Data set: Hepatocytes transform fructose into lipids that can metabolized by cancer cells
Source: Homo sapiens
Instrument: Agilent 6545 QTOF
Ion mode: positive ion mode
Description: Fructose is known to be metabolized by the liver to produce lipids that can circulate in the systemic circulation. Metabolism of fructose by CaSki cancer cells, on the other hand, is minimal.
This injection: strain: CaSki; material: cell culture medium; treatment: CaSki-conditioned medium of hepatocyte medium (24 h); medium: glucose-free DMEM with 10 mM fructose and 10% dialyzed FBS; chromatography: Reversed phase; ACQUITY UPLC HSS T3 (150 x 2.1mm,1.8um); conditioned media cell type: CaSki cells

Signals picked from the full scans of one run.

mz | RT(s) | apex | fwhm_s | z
425.3 | 117 | 5.1e2 | 6 | -
506.2 | 117 | 3.8e2 | 4 | -
195.2 | 117 | 3.3e2 | 3 | -
157.1 | 117 | 4.2e2 | 5 | -
462.3 | 117 | 3.9e2 | 3 | -
306.3 | 117 | 3.7e2 | 5 | -
163.1 | 118 | 7.2e2 | 5 | -
193.1 | 118 | 6.1e2 | 13 | -
189.1 | 118 | 4.7e2 | 7 | -
177.1 | 118 | 3.1e2 | 3 | -
185.1 | 119 | 7.0e2 | 5 | -
505.3 | 119 | 6.6e2 | 8 | -
407.2 | 119 | 4.6e2 | 6 | -
504.3 | 119 | 4.0e2 | 9 | -
163.1 | 119 | 6.3e2 | 4 | -
528.4 | 119 | 3.4e2 | 9 | -
448.2 | 119 | 2.8e2 | 2 | -
892.5 | 119 | 2.8e2 | 4 | -
445.2 | 120 | 5.0e2 | 9 | -
418.2 | 120 | 4.8e2 | 8 | -
797.3 | 120 | 3.8e2 | 5 | -
513.3 | 121 | 3.4e2 | 2 | -
1452.7 | 121 | 3.0e2 | 11 | -
716.4 | 121 | 3.0e2 | 4 | -
566.8 | 121 | 3.2e2 | 12 | -
412.9 | 122 | 4.8e2 | 6 | -
1518.6 | 122 | 3.4e2 | 11 | -
309.1 | 122 | 7.0e2 | 5 | -
251.2 | 122 | 4.5e2 | 2 | -
214.9 | 122 | 4.1e2 | 4 | -
572.4 | 122 | 2.7e2 | 2 | -
501.4 | 123 | 5.9e2 | 9 | -
456.3 | 123 | 4.9e2 | 6 | -
535.3 | 123 | 3.6e2 | 2 | -
327.2 | 123 | 3.4e2 | 7 | -
1166.7 | 123 | 3.0e2 | 4 | -
876.5 | 124 | 3.9e2 | 11 | -
278.2 | 124 | 3.8e2 | 5 | -
1342.7 | 124 | 3.2e2 | 9 | -
920.6 | 125 | 3.5e2 | 4 | -
357.2 | 125 | 3.3e2 | 5 | -
254.2 | 125 | 3.3e2 | 8 | -
513.3 | 126 | 4.1e2 | 4 | -
253.2 | 126 | 3.9e2 | 4 | -
219.2 | 126 | 3.7e2 | 7 | -
469.3 | 126 | 3.5e2 | 7 | -
412.9 | 127 | 3.3e2 | 13 | -
1254.7 | 127 | 2.9e2 | 8 | -
440.4 | 127 | 2.8e2 | 6 | -
275.3 | 128 | 3.3e2 | 5 | -
832.5 | 129 | 5.3e2 | 15 | -
247.2 | 129 | 3.9e2 | 4 | -
1518.6 | 130 | 2.8e2 | 6 | -
744.5 | 130 | 6.5e2 | 11 | -
700.4 | 132 | 6.6e2 | 12 | -
572.4 | 132 | 2.7e2 | 4 | -
788.5 | 132 | 5.7e2 | 10 | -
237.1 | 132 | 3.7e2 | 6 | -
1320.7 | 133 | 5.6e2 | 293 | -
445.6 | 133 | 3.9e2 | 5 | -
514.4 | 133 | 3.4e2 | 6 | -
701.4 | 133 | 3.1e2 | 3 | -
485.4 | 134 | 4.4e2 | 3 | -
502.3 | 134 | 5.6e2 | 8 | -
704.9 | 135 | 5.9e2 | 22 | -
415.2 | 135 | 5.6e2 | 6 | -
269.2 | 135 | 5.0e2 | 7 | -
390.9 | 135 | 4.8e2 | 20 | -
389.3 | 136 | 4.0e2 | 9 | -
612.4 | 136 | 3.8e2 | 8 | -
1452.7 | 136 | 3.2e2 | 8 | -
158.2 | 136 | 5.0e2 | 5 | -
568.3 | 137 | 3.6e2 | 6 | -
656.4 | 137 | 5.5e2 | 12 | -
484.0 | 137 | 5.2e2 | 17 | -
848.5 | 138 | 4.3e2 | 30 | -
786.8 | 138 | 3.3e2 | 11 | -
725.5 | 139 | 4.7e2 | 17 | -
499.3 | 140 | 5.4e2 | 3 | -
483.6 | 140 | 4.7e2 | 9 | -
272.3 | 140 | 3.7e2 | 2 | -
484.4 | 140 | 3.2e2 | 12 | -
716.4 | 140 | 2.8e2 | 5 | -
996.6 | 140 | 2.2e2 | 4 | -
267.2 | 141 | 3.9e2 | 9 | -
272.3 | 141 | 5.3e2 | 2 | -
1496.6 | 141 | 4.9e2 | 151 | -
572.4 | 142 | 2.7e2 | 8 | -
725.0 | 142 | 6.3e2 | 13 | -
498.8 | 142 | 6.1e2 | 6 | -
764.8 | 142 | 3.8e2 | 4 | -
412.9 | 142 | 3.5e2 | 2 | -
1474.7 | 143 | 5.6e2 | 46 | -
566.8 | 143 | 3.4e2 | 7 | -
295.2 | 143 | 3.4e2 | 11 | -
515.4 | 143 | 3.3e2 | 15 | -
227.3 | 143 | 3.5e2 | 8 | -
880.8 | 143 | 3.3e2 | 30 | -
288.3 | 143 | 2.8e2 | 4 | -
572.4 | 144 | 3.2e2 | 4 | -
1166.7 | 145 | 2.9e2 | 5 | -
1342.7 | 146 | 3.0e2 | 13 | -
184.2 | 146 | 4.6e2 | 4 | -
268.1 | 147 | 3.1e2 | 4 | -
764.8 | 147 | 3.0e2 | 4 | -
410.2 | 147 | 2.5e2 | 3 | -
1518.6 | 148 | 2.6e2 | 3 | -
1452.7 | 149 | 3.2e2 | 22 | -
369.2 | 149 | 6.6e2 | 8 | -
404.2 | 149 | 3.8e2 | 6 | -
786.7 | 149 | 3.1e2 | 4 | -
469.4 | 150 | 7.1e2 | 8 | -
542.4 | 150 | 6.3e2 | 11 | 1
357.3 | 151 | 4.0e2 | 5 | -
249.1 | 151 | 3.8e2 | 7 | -
386.2 | 151 | 3.7e2 | 4 | -
892.5 | 151 | 3.1e2 | 5 | -
297.2 | 152 | 7.0e2 | 13 | -
393.8 | 152 | 4.0e2 | 9 | -
412.9 | 152 | 4.3e2 | 34 | -
1166.7 | 153 | 2.8e2 | 5 | -
251.2 | 154 | 5.8e2 | 6 | -
588.8 | 154 | 4.6e2 | 58 | -
323.1 | 154 | 3.9e2 | 4 | -
334.3 | 154 | 2.9e2 | 5 | -
251.1 | 154 | 3.9e2 | 7 | -
186.2 | 155 | 6.3e2 | 5 | -
295.2 | 155 | 5.7e2 | 10 | -
502.4 | 156 | 5.0e2 | 6 | -
474.4 | 156 | 4.0e2 | 8 | -
1518.6 | 156 | 3.4e2 | 4 | -
990.7 | 157 | 3.5e2 | 14 | -
231.2 | 158 | 7.0e2 | 5 | -
279.3 | 158 | 5.6e2 | 6 | -
572.4 | 158 | 2.8e2 | 4 | -
214.9 | 159 | 4.2e2 | 6 | -
305.3 | 159 | 4.4e2 | 5 | -
610.8 | 159 | 3.5e2 | 7 | -
764.8 | 160 | 3.5e2 | 21 | -
848.5 | 160 | 4.6e2 | 6 | -
814.8 | 160 | 3.4e2 | 3 | -
403.3 | 161 | 4.4e2 | 7 | -
390.9 | 161 | 3.5e2 | 17 | -
337.2 | 162 | 4.0e2 | 6 | -
674.5 | 162 | 7.4e2 | 10 | -
515.4 | 163 | 5.2e2 | 21 | -
288.3 | 165 | 7.4e2 | 7 | -
892.5 | 165 | 3.0e2 | 5 | -
1254.7 | 166 | 3.1e2 | 15 | -
1650.6 | 166 | 2.3e2 | 3 | -
600.4 | 166 | 5.9e2 | 8 | -
1166.7 | 166 | 3.6e2 | 5 | -
1518.6 | 166 | 3.0e2 | 10 | -
1342.7 | 166 | 2.7e2 | 4 | -
348.3 | 167 | 4.3e2 | 8 | -
413.2 | 167 | 3.7e2 | 3 | -
386.2 | 167 | 5.1e2 | 8 | -
572.4 | 167 | 3.0e2 | 12 | -
434.8 | 167 | 2.8e2 | 3 | -
328.1 | 168 | 5.9e2 | 7 | -
502.4 | 168 | 3.3e2 | 9 | -
848.5 | 168 | 3.2e2 | 6 | -
214.9 | 168 | 3.8e2 | 7 | -
323.1 | 169 | 7.3e2 | 7 | -
270.3 | 170 | 3.3e2 | 6 | -
990.7 | 170 | 2.6e2 | 5 | -
251.1 | 171 | 7.2e2 | 7 | -
302.3 | 173 | 6.1e2 | 8 | -
499.4 | 173 | 5.0e2 | 2 | -
610.8 | 173 | 2.7e2 | 5 | -
295.2 | 174 | 5.8e2 | 19 | -
499.4 | 174 | 5.2e2 | 3 | -
880.8 | 175 | 3.2e2 | 4 | -
485.4 | 175 | 4.6e2 | 7 | -
278.2 | 175 | 3.3e2 | 4 | -
523.2 | 176 | 2.9e2 | 3 | -
1672.6 | 176 | 2.6e2 | 12 | -
592.3 | 178 | 6.9e2 | 8 | 1
606.3 | 178 | 5.7e2 | 7 | -
631.4 | 178 | 2.8e2 | 2 | -
744.5 | 179 | 2.9e2 | 6 | -
700.4 | 179 | 2.6e2 | 5 | -
214.9 | 179 | 4.2e2 | 12 | -
609.4 | 180 | 5.1e2 | 11 | -
1166.7 | 180 | 3.0e2 | 3 | -
587.9 | 181 | 3.8e2 | 6 | -
764.8 | 181 | 3.7e2 | 8 | -
488.4 | 181 | 7.4e2 | 8 | -
587.4 | 182 | 4.8e2 | 12 | -
1452.7 | 182 | 3.3e2 | 5 | -
200.2 | 182 | 3.2e2 | 3 | -
962.7 | 182 | 2.6e2 | 4 | -
732.5 | 182 | 4.4e2 | 10 | -
528.4 | 183 | 3.8e2 | 9 | -
565.4 | 183 | 5.9e2 | 12 | -
286.3 | 183 | 5.2e2 | 7 | -
543.3 | 184 | 5.6e2 | 14 | -
581.4 | 184 | 3.8e2 | 5 | -
288.3 | 184 | 3.3e2 | 3 | -
277.2 | 184 | 5.0e2 | 20 | -
660.5 | 184 | 2.6e2 | 2 | -
521.3 | 185 | 5.6e2 | 17 | -
658.5 | 185 | 3.1e2 | 5 | -
565.9 | 186 | 4.5e2 | 7 | -
219.2 | 186 | 4.7e2 | 5 | -
245.2 | 187 | 7.3e2 | 6 | -
643.6 | 187 | 4.7e2 | 6 | -
559.4 | 188 | 4.3e2 | 7 | -
499.8 | 189 | 4.3e2 | 3 | -
499.3 | 190 | 5.7e2 | 14 | -
937.6 | 190 | 4.2e2 | 11 | -
640.4 | 190 | 4.0e2 | 8 | -
880.8 | 190 | 3.3e2 | 8 | -
295.2 | 190 | 3.2e2 | 8 | -
537.4 | 191 | 5.6e2 | 6 | -
543.8 | 191 | 4.9e2 | 12 | -
484.4 | 191 | 4.0e2 | 5 | -
1518.6 | 191 | 3.4e2 | 5 | -
980.6 | 191 | 4.6e2 | 12 | -
588.8 | 192 | 4.6e2 | 49 | -
543.4 | 192 | 3.5e2 | 9 | -
331.2 | 192 | 6.1e2 | 6 | -
493.4 | 193 | 4.4e2 | 6 | -
672.4 | 193 | 4.1e2 | 11 | -
477.3 | 193 | 3.9e2 | 7 | -
524.5 | 193 | 3.1e2 | 6 | -
1452.7 | 193 | 3.1e2 | 11 | -
437.4 | 194 | 5.3e2 | 10 | -
1254.7 | 194 | 3.0e2 | 4 | -
390.9 | 194 | 4.2e2 | 31 | -
936.6 | 195 | 7.3e2 | 11 | -
792.7 | 195 | 5.1e2 | 24 | -
892.5 | 196 | 7.4e2 | 12 | -
902.8 | 197 | 7.2e2 | 143 | -
764.8 | 197 | 3.3e2 | 14 | -
893.5 | 198 | 5.2e2 | 11 | -
849.5 | 198 | 4.6e2 | 13 | -
471.3 | 198 | 4.1e2 | 9 | -
880.8 | 199 | 3.2e2 | 5 | -
573.4 | 199 | 3.2e2 | 3 | -
610.8 | 199 | 2.8e2 | 6 | -
1342.7 | 200 | 3.3e2 | 14 | -
258.3 | 201 | 4.5e2 | 9 | -
287.3 | 201 | 2.9e2 | 4 | -
990.7 | 202 | 2.4e2 | 7 | -
805.5 | 204 | 4.6e2 | 12 | -
456.3 | 206 | 4.0e2 | 6 | -
1166.7 | 206 | 2.9e2 | 9 | -
1276.7 | 206 | 6.3e2 | 146 | -
535.3 | 207 | 3.7e2 | 6 | -
786.8 | 207 | 2.5e2 | 5 | -
470.3 | 208 | 3.7e2 | 4 | -
200.2 | 208 | 3.4e2 | 4 | -
717.4 | 208 | 3.3e2 | 10 | -
880.8 | 209 | 3.3e2 | 8 | -
1254.7 | 209 | 2.8e2 | 8 | -
313.1 | 210 | 4.4e2 | 6 | -
412.9 | 210 | 4.6e2 | 38 | -
1452.7 | 210 | 3.9e2 | 12 | -
469.4 | 211 | 7.2e2 | 8 | -
705.5 | 211 | 3.8e2 | 8 | -
497.4 | 212 | 4.3e2 | 8 | -
716.4 | 213 | 7.1e2 | 13 | -
672.4 | 213 | 5.8e2 | 17 | 1
764.8 | 214 | 3.4e2 | 6 | -
572.4 | 214 | 3.1e2 | 4 | -
1342.7 | 215 | 3.5e2 | 10 | -
990.7 | 215 | 3.1e2 | 4 | -
315.3 | 215 | 4.1e2 | 10 | -
892.5 | 215 | 3.4e2 | 13 | -
253.2 | 216 | 5.9e2 | 11 | -
296.3 | 217 | 5.2e2 | 7 | -
610.8 | 217 | 3.2e2 | 7 | -
293.2 | 217 | 3.2e2 | 8 | -
1254.7 | 217 | 3.2e2 | 2 | -
530.4 | 219 | 5.1e2 | 14 | -
880.8 | 219 | 3.1e2 | 7 | -
1166.7 | 219 | 3.3e2 | 12 | -
628.4 | 220 | 3.9e2 | 16 | -
502.4 | 220 | 7.2e2 | 11 | -
214.9 | 221 | 4.2e2 | 26 | -
487.4 | 222 | 3.2e2 | 2 | -
566.8 | 223 | 3.9e2 | 22 | -
226.3 | 223 | 4.5e2 | 9 | -
1078.8 | 224 | 6.5e2 | 151 | -
214.2 | 224 | 4.5e2 | 7 | -
1254.7 | 224 | 3.1e2 | 10 | -
293.2 | 224 | 2.4e2 | 2 | -
764.8 | 225 | 3.1e2 | 5 | -
1518.6 | 226 | 3.2e2 | 4 | -
880.8 | 227 | 2.9e2 | 4 | -
962.7 | 228 | 2.6e2 | 3 | -
892.5 | 228 | 2.4e2 | 6 | -
214.9 | 230 | 4.1e2 | 13 | -
240.3 | 231 | 3.0e2 | 4 | -
258.3 | 231 | 3.9e2 | 10 | -
301.1 | 231 | 2.5e2 | 6 | -
265.3 | 232 | 4.2e2 | 7 | -
532.4 | 232 | 3.3e2 | 7 | -
562.4 | 232 | 4.1e2 | 10 | -
617.4 | 233 | 3.2e2 | 3 | -
1342.7 | 234 | 3.3e2 | 18 | -
672.4 | 234 | 3.2e2 | 6 | -
742.4 | 235 | 4.1e2 | 9 | -
220.2 | 235 | 3.9e2 | 3 | -
756.4 | 235 | 3.4e2 | 6 | -
488.4 | 235 | 2.8e2 | 5 | -
716.4 | 236 | 3.1e2 | 10 | -
892.5 | 237 | 3.0e2 | 5 | -
786.8 | 237 | 2.6e2 | 4 | -
423.3 | 240 | 5.6e2 | 10 | -
610.8 | 241 | 3.2e2 | 10 | -
520.3 | 242 | 6.8e2 | 7 | 1
716.4 | 242 | 3.3e2 | 4 | -
401.3 | 243 | 3.9e2 | 6 | -
283.3 | 244 | 4.5e2 | 5 | -
397.3 | 245 | 7.2e2 | 8 | -
390.9 | 245 | 4.0e2 | 39 | -
764.8 | 247 | 2.7e2 | 4 | -
422.4 | 249 | 3.0e2 | 4 | -
528.4 | 250 | 2.5e2 | 3 | -
610.8 | 251 | 2.5e2 | 4 | -
298.3 | 252 | 4.6e2 | 9 | -
412.9 | 253 | 4.1e2 | 42 | -
487.4 | 254 | 2.7e2 | 7 | -
543.4 | 255 | 2.9e2 | 4 | -
814.8 | 256 | 3.1e2 | 9 | -
1342.7 | 256 | 2.8e2 | 4 | -
247.2 | 256 | 3.2e2 | 4 | -
898.6 | 256 | 2.4e2 | 4 | -
854.6 | 258 | 4.5e2 | 7 | -
1518.6 | 260 | 3.2e2 | 9 | -
311.2 | 261 | 5.1e2 | 9 | -
543.4 | 261 | 4.8e2 | 4 | -
722.5 | 261 | 2.8e2 | 3 | -
566.8 | 262 | 3.1e2 | 2 | -
811.6 | 262 | 2.6e2 | 6 | -
214.9 | 264 | 3.9e2 | 45 | -
810.6 | 264 | 5.2e2 | 14 | -
616.5 | 264 | 3.2e2 | 4 | -
543.4 | 265 | 6.0e2 | 5 | -
327.1 | 265 | 4.7e2 | 7 | -
456.2 | 265 | 4.1e2 | 6 | -
484.4 | 265 | 3.5e2 | 3 | -
572.4 | 265 | 2.9e2 | 9 | -
1144.7 | 266 | 6.8e2 | 299 | -
283.3 | 266 | 5.4e2 | 19 | -
990.7 | 266 | 3.5e2 | 20 | -
1452.7 | 266 | 2.4e2 | 7 | -
543.5 | 267 | 7.3e2 | 8 | -
1496.6 | 267 | 4.2e2 | 18 | -
766.5 | 267 | 7.0e2 | 10 | -
617.4 | 268 | 3.3e2 | 10 | -
302.2 | 268 | 6.3e2 | 7 | -
394.3 | 268 | 4.3e2 | 8 | -
516.4 | 269 | 4.8e2 | 14 | -
1342.7 | 269 | 3.4e2 | 15 | -
566.8 | 269 | 3.2e2 | 11 | -
767.5 | 269 | 3.1e2 | 8 | -
588.8 | 269 | 4.3e2 | 91 | -
688.5 | 270 | 3.8e2 | 9 | -
459.5 | 270 | 3.5e2 | 7 | -
1474.7 | 271 | 3.0e2 | 4 | -
354.3 | 271 | 4.8e2 | 6 | -
716.4 | 271 | 4.3e2 | 34 | -
764.8 | 271 | 3.3e2 | 8 | -
952.6 | 272 | 2.6e2 | 2 | -
595.9 | 272 | 2.4e2 | 4 | -
311.2 | 272 | 3.9e2 | 7 | -
610.8 | 272 | 3.5e2 | 20 | -
616.5 | 273 | 3.1e2 | 7 | -
290.2 | 273 | 6.0e2 | 5 | -
595.4 | 274 | 4.1e2 | 14 | -
370.1 | 274 | 4.0e2 | 2 | -
551.3 | 274 | 3.1e2 | 3 | -
573.4 | 275 | 3.4e2 | 9 | -
257.3 | 275 | 3.7e2 | 6 | -
679.5 | 276 | 4.9e2 | 10 | -
383.1 | 276 | 4.1e2 | 7 | -
286.3 | 276 | 3.8e2 | 8 | -
456.2 | 276 | 3.5e2 | 4 | -
592.4 | 277 | 4.2e2 | 6 | -
528.4 | 277 | 3.8e2 | 6 | -
543.5 | 277 | 3.2e2 | 4 | -
579.3 | 277 | 3.0e2 | 3 | -
672.4 | 277 | 4.7e2 | 18 | -
672.4 | 278 | 2.9e2 | 6 | -
390.9 | 278 | 4.5e2 | 40 | -
228.2 | 278 | 3.5e2 | 7 | -
293.1 | 278 | 3.4e2 | 5 | -
529.4 | 279 | 6.1e2 | 4 | -
557.4 | 279 | 6.0e2 | 13 | -
533.3 | 280 | 7.4e2 | 9 | 1
551.3 | 280 | 4.0e2 | 2 | -
529.4 | 281 | 5.7e2 | 3 | -
638.8 | 281 | 4.1e2 | 10 | -
635.5 | 283 | 4.8e2 | 13 | -
814.8 | 283 | 4.2e2 | 32 | -
764.8 | 283 | 2.7e2 | 5 | -
610.8 | 285 | 3.4e2 | 30 | -
